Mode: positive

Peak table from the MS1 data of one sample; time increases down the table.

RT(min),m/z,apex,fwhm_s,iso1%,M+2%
0.35,110.071,1.6e4,1,-,-
0.35,238.046,1.5e4,2,-,-
0.35,642.928,9.7e3,1,-,-
0.35,162.957,7.2e3,1,-,-
0.35,374.099,7.1e3,1,-,-
0.35,305.920,6.3e3,2,-,-
0.35,516.025,6.1e3,1,-,-
0.35,178.108,5.8e3,1,-,-
0.35,452.914,5.5e3,2,-,-
0.35,331.072,5.5e3,2,-,-
0.35,350.930,5.2e3,1,-,-
0.35,151.048,5.2e3,2,-,-
0.35,481.952,5.1e3,1,-,-
0.35,314.041,5.1e3,2,-,-
0.35,497.928,4.8e3,2,-,-
0.35,189.134,4.7e3,1,-,-
0.35,427.092,4.7e3,2,-,-
0.35,192.025,4.3e3,3,-,-
0.35,500.052,4.1e3,1,-,-
0.35,398.033,4.1e3,2,-,-
0.35,483.949,3.9e3,2,-,-
0.35,263.015,3.9e3,2,-,-
0.35,140.067,3.0e3,1,-,-
0.35,461.035,2.9e3,1,-,-
0.35,496.937,2.9e3,2,-,-
0.35,445.063,2.4e3,2,-,-
0.35,526.958,2.2e3,1,-,-
0.36,291.129,1.7e4,2,-,-
0.36,367.140,1.3e4,1,-,-
0.36,241.032,1.2e4,2,12,-
0.36,430.012,1.1e4,2,-,-
0.36,435.990,1.0e4,1,-,-
0.36,124.999,1.0e4,1,-,-
0.36,467.971,8.1e3,2,-,-
0.36,344.034,7.6e3,2,-,-
0.36,451.992,6.4e3,1,-,-
0.36,445.990,6.1e3,3,-,-
0.36,204.996,5.6e3,2,-,-
0.36,523.047,5.2e3,1,-,-
0.36,614.971,4.8e3,1,-,-
0.36,362.007,4.7e3,2,-,-
0.36,234.097,4.5e3,2,-,-
0.36,363.986,4.2e3,1,-,-
0.36,288.985,3.9e3,1,-,-
0.36,592.987,3.8e3,1,-,-
0.36,336.951,3.7e3,3,-,-
0.36,386.962,2.9e3,1,-,-
0.36,103.038,2.6e3,1,-,-
0.36,379.955,2.5e3,2,-,-
0.36,341.994,2.5e3,2,-,-
0.36,195.003,1.3e4,2,-,-
0.36,320.976,9.2e3,3,-,-
0.36,489.118,8.1e3,2,-,-
0.36,221.187,7.9e3,2,-,-
0.36,102.055,6.6e3,1,-,-
0.36,313.054,6.5e3,3,-,-
0.36,511.099,4.8e3,2,-,-
0.36,159.077,4.7e3,2,-,-
0.36,360.029,3.6e3,2,-,-
0.36,315.003,2.7e3,2,-,-
0.36,322.037,2.5e3,2,-,-
0.36,288.075,2.3e3,2,-,-
0.36,479.047,2.3e3,3,-,-
0.36,356.019,2.2e3,1,-,-
0.36,487.016,2.2e3,1,-,-
0.36,446.898,2.2e3,2,-,-
0.36,273.112,2.2e3,2,-,-
0.36,232.962,2.1e3,3,-,-
0.37,324.048,1.4e4,3,10,-
0.37,255.065,1.2e4,2,-,-
0.37,284.081,1.0e4,2,-,-
0.37,340.020,8.3e3,3,-,-
0.37,253.007,5.9e3,3,-,-
0.37,306.063,4.6e3,2,-,-
0.37,240.054,3.7e3,2,-,-
0.37,439.146,3.0e3,2,-,-
0.37,892.298,2.8e3,2,38,-
0.37,261.038,2.7e3,2,-,-
0.37,455.118,2.6e3,1,-,-
0.37,383.080,2.6e3,2,-,-
0.37,97.028,2.5e3,2,-,-
0.37,80.974,2.4e3,3,-,-
0.37,232.959,2.2e3,2,-,-
0.37,129.066,1.3e4,2,-,-
0.37,310.115,1.0e4,2,-,-
0.37,112.999,6.3e3,2,-,-
0.37,114.065,6.1e3,2,-,-
0.37,235.021,4.3e3,2,-,-
0.37,674.156,3.6e3,2,-,-
0.37,257.007,2.9e3,3,-,-
0.37,652.235,2.6e3,2,-,-
0.37,746.215,2.3e3,2,-,-
0.38,90.055,1.4e4,2,-,-
0.38,332.097,1.4e4,2,11,-
0.38,171.150,8.9e3,2,-,-
0.38,568.190,8.8e3,2,21,-
0.38,138.055,5.8e3,2,-,-
0.38,584.160,4.5e3,2,23,-
0.38,262.093,3.7e3,2,-,-
0.38,663.091,3.6e3,2,-,-
0.38,647.117,3.5e3,2,-,-
0.38,256.017,3.2e3,3,-,-
0.38,668.142,2.2e3,2,-,-
0.38,228.978,1.3e4,3,-,-
0.38,370.076,7.4e3,2,-,-
0.38,641.105,5.8e3,2,17,-
0.38,450.160,5.5e3,2,-,-
0.38,177.006,5.2e3,5,-,-
0.38,317.195,3.8e3,2,-,-
0.38,466.132,3.3e3,2,-,-
0.38,428.178,2.9e3,2,-,-
0.38,488.262,2.6e3,2,-,-
0.38,825.147,2.4e3,2,-,-
0.38,406.137,2.3e3,1,-,-
0.38,809.175,2.1e3,2,-,-
0.39,186.107,1.8e4,1,-,-
0.39,247.202,1.6e4,2,-,-
0.39,263.018,1.5e4,2,-,-
0.39,277.212,7.1e3,1,-,-
0.39,851.272,5.3e3,1,-,-
0.39,314.088,4.7e3,2,-,-
0.39,803.157,4.3e3,2,22,-
0.39,272.065,3.3e3,3,-,-
0.39,305.206,3.1e3,2,-,-
0.39,867.244,2.8e3,2,-,-
0.39,198.021,2.7e3,3,-,-
0.39,369.251,2.5e3,2,38,-
0.40,188.128,1.2e4,2,16,-
0.40,194.049,8.3e3,2,-,-
0.40,346.041,6.9e3,3,-,-
0.40,112.050,6.9e3,2,-,-
0.40,136.062,5.6e3,2,-,-
0.40,311.970,5.1e3,2,-,-
0.40,353.093,4.8e3,6,32,-
0.40,216.032,4.5e3,1,-,-
0.40,330.060,4.4e3,2,-,-
0.40,419.073,4.3e3,2,-,-
0.40,127.086,4.1e3,1,-,-
0.40,238.042,3.9e3,2,-,-
0.40,361.186,3.1e3,2,-,-
0.40,293.945,2.8e3,7,-,-
0.40,282.119,2.7e3,3,-,-
0.40,304.162,2.5e3,3,-,-
0.40,109.077,2.4e3,1,-,-
0.40,192.161,5.2e3,2,-,-
0.40,275.933,4.7e3,2,-,-
0.40,172.134,4.1e3,2,-,-
0.40,166.086,3.7e3,2,-,-
0.40,409.939,2.8e3,3,-,-
0.40,385.131,2.3e3,3,-,-
0.41,405.211,1.0e4,2,-,-
0.41,268.053,5.1e3,3,-,-
0.41,275.936,4.5e3,3,-,-
0.41,223.965,4.4e3,8,-,-
0.41,179.991,4.0e3,9,-,-
0.41,234.908,2.9e3,5,-,-
0.41,204.272,1.5e4,1,-,-
0.41,193.931,7.2e3,8,-,-
0.41,192.032,4.8e3,2,-,-
0.41,207.986,3.6e3,10,-,-
0.41,172.957,3.3e3,1,-,-
0.41,254.011,2.2e3,2,-,-
0.42,218.983,9.8e3,7,-,-
0.42,161.982,5.7e3,4,17,-
0.42,262.130,5.2e3,3,-,-
0.42,261.057,3.6e3,3,-,-
0.42,283.985,3.4e3,4,-,-
0.42,131.929,2.6e3,7,-,-
0.42,296.066,1.3e4,3,-,-
0.42,161.980,5.7e3,3,17,-
0.42,261.948,2.9e3,5,-,-
0.42,202.039,2.6e3,3,-,-
0.42,297.992,2.5e3,2,-,-
0.43,130.526,2.9e3,8,-,-
0.43,204.998,1.1e4,8,-,-
0.43,141.003,4.9e3,5,-,-
0.43,218.154,4.8e3,5,-,-
0.43,189.018,2.6e3,6,-,-
0.43,266.892,2.5e3,3,-,-
0.44,163.968,3.2e3,5,-,-
0.44,156.042,6.4e3,10,-,-
0.44,233.915,3.2e3,8,-,-
0.45,113.035,3.0e3,2,-,-
0.45,139.531,2.2e3,9,-,-
0.46,169.044,3.8e3,5,-,-
0.46,236.995,3.8e3,1,-,-
0.47,270.952,6.3e3,6,-,-
0.47,169.038,4.0e3,4,-,-
0.48,232.013,8.6e3,3,-,-
0.48,123.040,5.8e3,7,-,-
0.48,172.977,4.1e3,5,-,-
0.48,306.995,2.5e3,4,-,-
0.48,223.005,5.3e3,3,-,-
0.48,236.992,3.6e3,2,-,-
0.48,112.007,3.4e3,7,-,-
0.49,255.945,4.1e3,6,-,-
0.50,255.006,4.6e3,4,-,-
0.50,139.989,2.9e3,7,-,-
0.50,112.978,2.8e3,3,-,-
0.50,266.888,2.8e3,5,-,-
